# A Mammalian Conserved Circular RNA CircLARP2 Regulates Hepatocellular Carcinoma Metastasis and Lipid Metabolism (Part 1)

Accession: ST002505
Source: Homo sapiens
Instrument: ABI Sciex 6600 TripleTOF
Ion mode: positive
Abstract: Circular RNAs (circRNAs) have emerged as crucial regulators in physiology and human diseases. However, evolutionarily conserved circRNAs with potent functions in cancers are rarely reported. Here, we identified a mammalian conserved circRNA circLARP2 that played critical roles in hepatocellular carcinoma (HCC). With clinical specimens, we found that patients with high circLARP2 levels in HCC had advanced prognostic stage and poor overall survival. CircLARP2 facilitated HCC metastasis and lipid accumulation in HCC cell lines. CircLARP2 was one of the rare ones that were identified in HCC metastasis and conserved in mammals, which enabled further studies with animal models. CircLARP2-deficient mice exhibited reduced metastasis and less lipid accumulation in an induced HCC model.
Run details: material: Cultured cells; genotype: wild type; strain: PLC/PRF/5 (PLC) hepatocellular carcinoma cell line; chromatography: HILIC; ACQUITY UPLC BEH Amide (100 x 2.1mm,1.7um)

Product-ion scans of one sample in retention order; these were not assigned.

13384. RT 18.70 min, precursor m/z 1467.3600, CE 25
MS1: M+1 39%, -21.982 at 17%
274.970: 2 | 363.324: 4 | 369.354: 3 | 389.339: 24 | 390.341: 8 | 731.665: 9 | 732.670: 11 | 757.682: 99 | 758.685: 100

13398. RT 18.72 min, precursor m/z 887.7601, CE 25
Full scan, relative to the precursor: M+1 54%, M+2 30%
109.101: 1 | 135.116: 1 | 147.116: 1 | 149.132: 1 | 161.131: 1 | 369.349: 1 | 519.416: 32 | 887.759: 100

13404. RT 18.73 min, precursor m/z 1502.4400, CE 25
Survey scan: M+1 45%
95.086: 6 | 109.101: 7 | 135.116: 9 | 147.116: 8 | 149.132: 4 | 161.132: 13 | 175.148: 6 | 189.164: 5 | 243.211: 5 | 257.226: 4 | 287.272: 6 | 301.289: 5 | 369.351: 100 | 370.354: 38 | 381.351: 8 | 382.354: 4 | 383.367: 19 | 384.371: 7

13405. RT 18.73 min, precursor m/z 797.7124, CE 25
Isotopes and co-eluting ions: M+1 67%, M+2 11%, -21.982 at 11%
95.086: 1 | 184.073: 1 | 415.353: 1 | 417.370: 3 | 429.370: 3 | 523.473: 1 | 524.473: 1 | 551.503: 1 | 552.508: 1 | 797.713: 100

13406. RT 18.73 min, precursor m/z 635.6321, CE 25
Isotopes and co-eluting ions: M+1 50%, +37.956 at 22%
81.070: 11 | 83.086: 9 | 85.102: 69 | 95.086: 14 | 97.101: 9 | 99.117: 13 | 109.101: 11 | 111.117: 5 | 113.132: 6 | 123.116: 7 | 127.148: 5 | 135.116: 3 | 141.163: 4 | 149.132: 3 | 155.179: 4 | 169.195: 3 | 239.236: 4 | 635.624: 100

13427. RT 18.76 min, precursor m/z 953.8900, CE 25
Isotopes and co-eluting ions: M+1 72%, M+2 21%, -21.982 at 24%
85.102: 1 | 953.883: 100

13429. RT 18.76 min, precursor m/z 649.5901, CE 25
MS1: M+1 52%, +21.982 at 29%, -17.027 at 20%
81.070: 14 | 83.086: 8 | 85.102: 39 | 95.086: 19 | 97.101: 8 | 109.101: 15 | 121.101: 10 | 135.117: 13 | 147.117: 11 | 149.132: 10 | 161.132: 14 | 163.148: 8 | 175.148: 11 | 189.163: 8 | 201.164: 8 | 257.225: 7 | 367.335: 12 | 649.598: 100

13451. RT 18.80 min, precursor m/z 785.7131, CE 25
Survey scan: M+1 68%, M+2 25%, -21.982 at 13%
147.117: 1 | 184.073: 6 | 369.351: 1 | 417.370: 15 | 785.713: 100

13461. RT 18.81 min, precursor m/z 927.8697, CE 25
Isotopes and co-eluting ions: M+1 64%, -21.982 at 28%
85.102: 1 | 537.524: 1 | 559.503: 1 | 649.649: 1 | 927.869: 100

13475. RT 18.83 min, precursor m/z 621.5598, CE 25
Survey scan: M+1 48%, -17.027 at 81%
81.070: 12 | 85.102: 20 | 95.086: 15 | 109.101: 14 | 121.101: 9 | 135.117: 14 | 147.116: 10 | 149.132: 12 | 161.132: 15 | 163.148: 8 | 175.148: 11 | 189.163: 8 | 201.163: 10 | 215.179: 8 | 243.210: 8 | 257.226: 8 | 367.335: 15 | 621.552: 100

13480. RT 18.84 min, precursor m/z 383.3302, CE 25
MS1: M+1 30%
81.070: 6 | 83.086: 2 | 95.086: 5 | 97.101: 2 | 109.101: 4 | 121.101: 2 | 123.117: 2 | 135.117: 2 | 149.133: 2 | 161.132: 2 | 163.148: 3 | 175.148: 2 | 189.164: 2 | 229.195: 2 | 247.241: 2 | 301.288: 5 | 313.289: 3 | 383.326: 100

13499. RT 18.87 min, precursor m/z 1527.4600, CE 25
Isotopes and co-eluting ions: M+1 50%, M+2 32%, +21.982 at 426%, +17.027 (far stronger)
81.070: 8 | 95.086: 6 | 97.102: 6 | 109.101: 6 | 135.117: 14 | 147.116: 15 | 149.133: 7 | 161.132: 15 | 175.149: 9 | 215.179: 5 | 233.227: 6 | 243.210: 9 | 257.226: 6 | 369.351: 100 | 370.354: 37 | 787.716: 5 | 788.722: 6 | 789.717: 5

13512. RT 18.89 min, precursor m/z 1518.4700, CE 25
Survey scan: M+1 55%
95.086: 3 | 109.101: 4 | 121.101: 3 | 135.117: 7 | 147.116: 9 | 149.132: 4 | 161.132: 10 | 175.148: 5 | 189.163: 4 | 203.179: 3 | 215.179: 3 | 233.226: 3 | 243.210: 6 | 257.226: 3 | 259.241: 3 | 287.272: 3 | 369.351: 100 | 370.354: 33

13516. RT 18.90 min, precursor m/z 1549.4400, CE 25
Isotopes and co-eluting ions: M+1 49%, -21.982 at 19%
81.071: 1 | 95.086: 1 | 369.352: 2 | 417.369: 25 | 417.430: 1 | 418.372: 9 | 785.713: 95 | 786.716: 100 | 787.726: 1 | 811.725: 3 | 812.729: 3

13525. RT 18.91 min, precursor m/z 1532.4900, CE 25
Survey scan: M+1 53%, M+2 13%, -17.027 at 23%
95.086: 7 | 135.117: 8 | 147.116: 9 | 149.132: 7 | 161.132: 12 | 175.148: 8 | 189.163: 8 | 213.817: 6 | 229.195: 6 | 243.209: 6 | 287.272: 11 | 301.289: 32 | 302.292: 9 | 313.289: 9 | 369.351: 78 | 370.354: 26 | 383.366: 100 | 384.370: 33

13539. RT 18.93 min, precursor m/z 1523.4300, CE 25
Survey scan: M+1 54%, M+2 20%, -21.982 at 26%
147.117: 1 | 155.920: 1 | 245.333: 1 | 309.473: 1 | 369.351: 2 | 370.353: 2 | 391.353: 4 | 392.357: 1 | 417.369: 22 | 418.373: 9 | 691.321: 1 | 759.699: 16 | 760.701: 13 | 785.712: 94 | 786.716: 100 | 903.441: 1

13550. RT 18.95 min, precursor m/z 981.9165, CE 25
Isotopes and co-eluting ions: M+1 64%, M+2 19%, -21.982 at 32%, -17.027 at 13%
85.102: 1 | 981.915: 100

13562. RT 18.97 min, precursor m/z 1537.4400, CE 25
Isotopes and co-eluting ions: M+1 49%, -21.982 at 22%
91.376: 2 | 95.326: 2 | 127.736: 3 | 133.008: 2 | 193.151: 2 | 233.176: 2 | 391.356: 4 | 417.372: 6 | 421.655: 3 | 431.386: 7 | 432.389: 4 | 748.619: 2 | 759.697: 18 | 760.699: 18 | 785.717: 14 | 786.719: 16 | 799.729: 90 | 800.731: 100

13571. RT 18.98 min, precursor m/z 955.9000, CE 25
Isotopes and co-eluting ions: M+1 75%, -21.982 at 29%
85.101: 1 | 537.525: 1 | 565.558: 1 | 677.683: 1 | 955.900: 100

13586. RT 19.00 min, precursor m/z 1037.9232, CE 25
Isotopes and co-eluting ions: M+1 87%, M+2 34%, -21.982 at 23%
305.244: 1 | 389.337: 2 | 643.544: 1 | 645.555: 1 | 671.572: 15 | 699.602: 1 | 755.666: 6 | 1037.922: 100

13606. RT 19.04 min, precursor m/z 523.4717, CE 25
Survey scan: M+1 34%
81.070: 14 | 83.086: 11 | 85.102: 14 | 90.976: 1 | 95.086: 25 | 97.102: 9 | 99.117: 2 | 109.101: 18 | 111.117: 6 | 121.099: 1 | 123.117: 9 | 137.132: 4 | 183.173: 3 | 211.206: 9 | 239.236: 5 | 362.984: 1 | 411.823: 1 | 523.465: 100

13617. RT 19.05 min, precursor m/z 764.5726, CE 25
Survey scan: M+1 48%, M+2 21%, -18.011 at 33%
83.086: 1 | 85.101: 2 | 95.086: 2 | 102.128: 100 | 121.101: 1 | 132.824: 1 | 184.073: 4 | 185.075: 2 | 337.111: 2 | 467.408: 4 | 491.408: 2 | 519.438: 2 | 575.502: 2 | 623.507: 2

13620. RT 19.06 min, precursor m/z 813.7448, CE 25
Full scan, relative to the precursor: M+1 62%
95.086: 1 | 109.102: 1 | 135.116: 1 | 147.116: 1 | 161.132: 1 | 175.147: 1 | 184.073: 15 | 369.350: 3 | 445.401: 26 | 813.744: 100

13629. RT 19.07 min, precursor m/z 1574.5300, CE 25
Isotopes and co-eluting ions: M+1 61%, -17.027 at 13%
81.070: 3 | 95.086: 5 | 109.101: 3 | 121.101: 4 | 135.117: 7 | 147.117: 9 | 149.132: 3 | 161.132: 10 | 175.148: 4 | 189.163: 4 | 203.179: 4 | 215.179: 4 | 233.226: 3 | 243.209: 5 | 247.242: 3 | 287.273: 3 | 369.351: 100 | 370.355: 34

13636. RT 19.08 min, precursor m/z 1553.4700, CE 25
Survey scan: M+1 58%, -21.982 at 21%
147.117: 1 | 161.132: 1 | 369.351: 4 | 370.356: 1 | 419.385: 25 | 420.388: 9 | 787.728: 98 | 788.732: 100 | 789.729: 2

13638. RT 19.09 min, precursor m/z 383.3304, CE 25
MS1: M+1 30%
81.070: 5 | 83.086: 1 | 95.086: 4 | 97.101: 2 | 109.101: 3 | 123.117: 1 | 135.116: 1 | 149.132: 1 | 163.148: 2 | 175.148: 2 | 189.163: 2 | 229.195: 1 | 247.242: 2 | 271.242: 1 | 301.289: 4 | 313.288: 2 | 365.320: 1 | 383.328: 100

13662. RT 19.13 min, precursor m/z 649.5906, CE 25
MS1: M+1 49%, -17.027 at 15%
81.070: 11 | 85.102: 6 | 95.086: 15 | 107.086: 7 | 109.101: 13 | 121.101: 9 | 135.117: 12 | 147.116: 9 | 149.132: 11 | 161.132: 13 | 163.148: 9 | 175.148: 9 | 189.163: 9 | 201.163: 8 | 215.179: 7 | 257.226: 6 | 367.336: 11 | 649.588: 100

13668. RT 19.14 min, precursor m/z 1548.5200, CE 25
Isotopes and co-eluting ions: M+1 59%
81.070: 3 | 95.086: 3 | 109.101: 4 | 135.117: 8 | 147.117: 9 | 149.133: 4 | 161.132: 10 | 175.148: 5 | 189.163: 3 | 203.180: 3 | 215.180: 3 | 233.226: 3 | 243.210: 5 | 257.226: 3 | 259.241: 3 | 287.272: 3 | 369.351: 100 | 370.354: 31

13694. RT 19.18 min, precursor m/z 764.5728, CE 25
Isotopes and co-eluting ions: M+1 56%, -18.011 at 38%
81.070: 2 | 95.085: 2 | 102.128: 100 | 109.101: 2 | 135.117: 2 | 184.073: 5 | 344.101: 1 | 467.406: 3 | 493.422: 2 | 519.439: 2

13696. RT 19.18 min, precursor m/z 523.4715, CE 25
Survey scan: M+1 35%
80.948: 2 | 81.070: 14 | 83.086: 11 | 85.101: 15 | 95.086: 22 | 97.102: 10 | 109.101: 14 | 111.117: 5 | 123.117: 9 | 137.132: 5 | 151.148: 2 | 183.174: 2 | 184.072: 1 | 202.105: 1 | 211.206: 7 | 239.237: 6 | 505.510: 2 | 523.466: 100

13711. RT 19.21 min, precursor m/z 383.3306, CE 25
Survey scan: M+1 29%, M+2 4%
81.070: 5 | 83.086: 1 | 95.086: 3 | 97.101: 1 | 109.101: 3 | 123.117: 1 | 135.117: 1 | 149.133: 1 | 161.132: 1 | 163.148: 1 | 175.147: 2 | 189.163: 1 | 247.242: 2 | 301.289: 3 | 313.288: 1 | 327.079: 1 | 365.321: 1 | 383.328: 100

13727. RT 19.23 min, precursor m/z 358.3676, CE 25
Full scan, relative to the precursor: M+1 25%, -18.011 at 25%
80.948: 1 | 88.112: 1 | 90.977: 1 | 96.922: 1 | 107.967: 1 | 125.096: 1 | 301.852: 1 | 340.354: 1 | 358.367: 100

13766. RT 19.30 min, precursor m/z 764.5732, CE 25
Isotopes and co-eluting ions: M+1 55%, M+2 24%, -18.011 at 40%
81.070: 2 | 95.086: 2 | 102.128: 100 | 109.102: 1 | 121.101: 1 | 184.073: 3 | 209.853: 1 | 324.767: 1 | 467.411: 2 | 493.427: 2 | 547.474: 2 | 575.503: 2 | 623.498: 2 | 746.764: 2

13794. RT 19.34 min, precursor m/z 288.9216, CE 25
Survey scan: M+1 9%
80.948: 2 | 81.070: 1 | 83.086: 1 | 90.977: 100 | 97.101: 1 | 109.028: 3 | 109.101: 2 | 121.101: 1 | 125.096: 2 | 127.038: 6 | 145.100: 2 | 218.198: 1 | 220.934: 55 | 236.208: 2 | 243.174: 1 | 271.168: 4 | 271.202: 1 | 271.242: 1

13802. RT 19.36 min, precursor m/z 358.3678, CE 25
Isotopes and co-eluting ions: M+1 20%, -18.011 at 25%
80.948: 1 | 90.977: 1 | 95.086: 1 | 96.922: 2 | 107.967: 1 | 340.358: 1 | 358.367: 100

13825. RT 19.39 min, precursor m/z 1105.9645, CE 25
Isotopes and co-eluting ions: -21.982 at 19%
95.086: 1 | 737.619: 35 | 1105.963: 100

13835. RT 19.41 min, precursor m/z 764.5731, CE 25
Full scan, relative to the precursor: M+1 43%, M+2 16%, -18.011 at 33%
95.086: 1 | 102.128: 100 | 135.929: 1 | 184.073: 4 | 465.394: 2 | 467.411: 3 | 491.407: 2 | 493.428: 2 | 575.495: 2

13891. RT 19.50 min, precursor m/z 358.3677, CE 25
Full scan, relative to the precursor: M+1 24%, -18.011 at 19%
80.948: 1 | 81.070: 1 | 88.112: 1 | 95.086: 1 | 96.922: 2 | 102.128: 1 | 107.968: 1 | 205.080: 1 | 340.356: 1 | 358.367: 100

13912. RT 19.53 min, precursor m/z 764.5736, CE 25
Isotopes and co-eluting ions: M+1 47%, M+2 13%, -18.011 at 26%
102.128: 100 | 109.101: 2 | 118.898: 1 | 184.073: 4 | 224.094: 2 | 267.994: 1 | 465.391: 2 | 467.416: 2 | 493.424: 1 | 519.439: 1 | 522.589: 2 | 575.501: 2 | 623.499: 2

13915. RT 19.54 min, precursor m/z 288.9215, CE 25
80.948: 4 | 81.071: 1 | 90.977: 100 | 95.086: 1 | 109.029: 4 | 121.101: 1 | 127.039: 6 | 131.086: 1 | 133.101: 2 | 135.081: 2 | 149.096: 2 | 158.964: 2 | 161.096: 1 | 173.132: 1 | 220.934: 56 | 236.208: 2 | 271.169: 5 | 288.921: 2

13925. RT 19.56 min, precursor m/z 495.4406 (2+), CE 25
81.070: 6 | 83.086: 6 | 85.102: 8 | 95.086: 15 | 97.102: 5 | 109.101: 12 | 123.117: 5 | 183.174: 9 | 211.206: 4 | 216.922: 4 | 239.237: 4 | 318.792: 7 | 327.077: 3 | 336.802: 9 | 383.139: 17 | 439.203: 35 | 440.205: 4 | 495.440: 100

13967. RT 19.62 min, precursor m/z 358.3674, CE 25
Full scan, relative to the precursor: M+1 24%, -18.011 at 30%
80.948: 2 | 90.977: 1 | 96.922: 2 | 102.128: 1 | 107.967: 1 | 280.267: 1 | 340.354: 1 | 358.367: 100

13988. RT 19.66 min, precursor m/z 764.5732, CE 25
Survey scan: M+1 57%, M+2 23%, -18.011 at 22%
86.870: 1 | 102.128: 100 | 123.117: 1 | 184.074: 3 | 465.396: 1 | 467.411: 2 | 519.438: 1 | 524.275: 1 | 623.503: 2

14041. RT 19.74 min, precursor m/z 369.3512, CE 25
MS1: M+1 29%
80.948: 7 | 81.070: 7 | 83.086: 5 | 95.086: 12 | 97.101: 5 | 107.967: 5 | 109.101: 9 | 121.101: 5 | 123.116: 5 | 135.117: 11 | 147.117: 18 | 149.132: 8 | 161.132: 16 | 175.148: 8 | 189.163: 6 | 215.179: 6 | 243.210: 6 | 369.350: 100

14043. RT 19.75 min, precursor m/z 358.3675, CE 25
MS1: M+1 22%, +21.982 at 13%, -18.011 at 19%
80.948: 2 | 88.112: 1 | 90.977: 1 | 96.922: 2 | 102.128: 1 | 106.086: 1 | 107.967: 1 | 181.031: 1 | 301.854: 1 | 340.357: 1 | 358.367: 100

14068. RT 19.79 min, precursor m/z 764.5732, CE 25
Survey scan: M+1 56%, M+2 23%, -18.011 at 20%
85.118: 1 | 102.128: 100 | 109.101: 1 | 121.008: 1 | 138.091: 1 | 184.073: 2 | 192.792: 1 | 222.177: 1 | 336.771: 1 | 467.408: 2 | 493.431: 1 | 547.469: 2 | 575.506: 2 | 705.494: 1 | 754.437: 1

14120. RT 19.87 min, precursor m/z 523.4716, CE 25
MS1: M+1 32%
80.948: 4 | 81.070: 11 | 83.086: 10 | 85.102: 16 | 95.086: 25 | 97.101: 8 | 109.101: 17 | 111.116: 5 | 123.117: 9 | 137.131: 4 | 151.147: 2 | 183.174: 3 | 207.213: 1 | 211.206: 9 | 239.236: 8 | 523.465: 100

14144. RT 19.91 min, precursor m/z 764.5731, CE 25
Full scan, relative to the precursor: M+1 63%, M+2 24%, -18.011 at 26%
87.044: 1 | 102.128: 100 | 135.118: 1 | 184.073: 3 | 216.923: 1 | 366.068: 1 | 381.065: 1 | 465.393: 2 | 467.409: 3 | 547.474: 2 | 575.505: 2 | 746.753: 2

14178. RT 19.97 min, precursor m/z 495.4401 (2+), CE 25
81.070: 7 | 83.086: 6 | 85.102: 8 | 95.086: 15 | 97.101: 5 | 109.101: 11 | 123.117: 6 | 183.174: 10 | 211.206: 4 | 239.236: 5 | 318.791: 10 | 327.078: 4 | 336.802: 14 | 383.140: 15 | 395.852: 4 | 436.891: 6 | 439.202: 35 | 495.440: 100

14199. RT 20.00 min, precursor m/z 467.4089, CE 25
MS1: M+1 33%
80.948: 5 | 81.070: 16 | 83.086: 11 | 85.101: 19 | 90.977: 3 | 95.086: 36 | 97.101: 7 | 109.101: 28 | 111.117: 4 | 123.117: 7 | 137.132: 5 | 155.143: 11 | 165.163: 3 | 173.117: 3 | 183.174: 14 | 211.206: 9 | 239.236: 6 | 467.413: 100

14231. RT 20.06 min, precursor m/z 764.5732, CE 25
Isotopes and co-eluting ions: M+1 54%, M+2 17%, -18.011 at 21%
95.086: 1 | 102.128: 100 | 184.073: 3 | 225.910: 1 | 230.002: 1 | 333.721: 1 | 465.391: 2 | 467.409: 4 | 493.427: 1 | 519.443: 1 | 547.468: 1 | 575.504: 2

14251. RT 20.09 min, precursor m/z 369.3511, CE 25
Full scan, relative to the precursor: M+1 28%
80.948: 9 | 81.070: 8 | 83.086: 7 | 95.086: 12 | 96.922: 6 | 97.101: 5 | 107.967: 6 | 109.101: 12 | 123.117: 6 | 135.117: 11 | 147.117: 19 | 149.132: 6 | 161.132: 14 | 175.148: 6 | 215.180: 7 | 243.211: 7 | 259.241: 6 | 369.350: 100

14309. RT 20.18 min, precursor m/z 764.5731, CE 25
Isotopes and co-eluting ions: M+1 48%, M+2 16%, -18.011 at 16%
102.128: 100 | 145.101: 1 | 184.073: 3 | 301.808: 2 | 465.395: 2 | 493.426: 2 | 519.439: 1 | 575.500: 3 | 631.686: 1 | 698.691: 1

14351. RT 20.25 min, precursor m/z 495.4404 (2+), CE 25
81.070: 5 | 83.086: 7 | 85.102: 8 | 95.086: 14 | 97.102: 5 | 109.101: 11 | 123.117: 4 | 183.174: 11 | 211.205: 5 | 216.923: 5 | 239.235: 5 | 318.792: 9 | 336.802: 19 | 383.140: 14 | 395.851: 4 | 436.891: 5 | 439.202: 34 | 495.440: 100

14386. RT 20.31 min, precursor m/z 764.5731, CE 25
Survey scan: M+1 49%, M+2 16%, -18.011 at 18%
95.086: 1 | 102.128: 100 | 109.077: 1 | 184.073: 3 | 251.907: 2 | 301.851: 1 | 315.341: 1 | 388.838: 1 | 465.395: 2 | 467.407: 3 | 547.465: 2

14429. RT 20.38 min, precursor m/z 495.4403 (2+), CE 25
81.070: 7 | 83.086: 7 | 85.102: 8 | 95.086: 13 | 97.102: 4 | 109.101: 12 | 123.117: 5 | 183.174: 9 | 216.922: 4 | 318.792: 9 | 327.078: 4 | 336.802: 18 | 377.842: 4 | 383.140: 13 | 395.853: 5 | 436.890: 6 | 439.203: 37 | 495.440: 100

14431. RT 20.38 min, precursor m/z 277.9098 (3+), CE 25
80.948: 3 | 90.977: 100 | 106.339: 1 | 107.967: 4 | 149.503: 1 | 214.558: 2 | 242.199: 2 | 243.123: 5 | 260.130: 2 | 260.165: 4 | 260.208: 2 | 261.220: 2

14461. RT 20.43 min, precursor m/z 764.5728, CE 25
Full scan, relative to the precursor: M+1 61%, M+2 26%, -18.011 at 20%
102.128: 100 | 167.971: 1 | 184.073: 2 | 465.391: 2 | 467.409: 3 | 493.420: 2 | 519.440: 2 | 575.507: 1 | 623.493: 2

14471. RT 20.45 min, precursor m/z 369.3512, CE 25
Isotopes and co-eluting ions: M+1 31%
80.948: 10 | 81.070: 7 | 83.086: 6 | 95.086: 15 | 96.922: 7 | 97.101: 6 | 107.967: 7 | 109.101: 13 | 133.101: 5 | 135.117: 12 | 147.117: 17 | 149.132: 7 | 161.132: 17 | 175.148: 7 | 189.164: 5 | 243.211: 7 | 327.078: 6 | 369.349: 100

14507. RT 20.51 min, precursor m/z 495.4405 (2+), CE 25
81.070: 6 | 83.086: 7 | 85.102: 8 | 95.086: 13 | 109.102: 11 | 123.117: 5 | 183.174: 10 | 211.205: 4 | 216.923: 4 | 239.236: 4 | 318.792: 10 | 336.802: 14 | 383.140: 13 | 395.852: 5 | 436.890: 6 | 439.203: 34 | 440.208: 4 | 495.440: 100
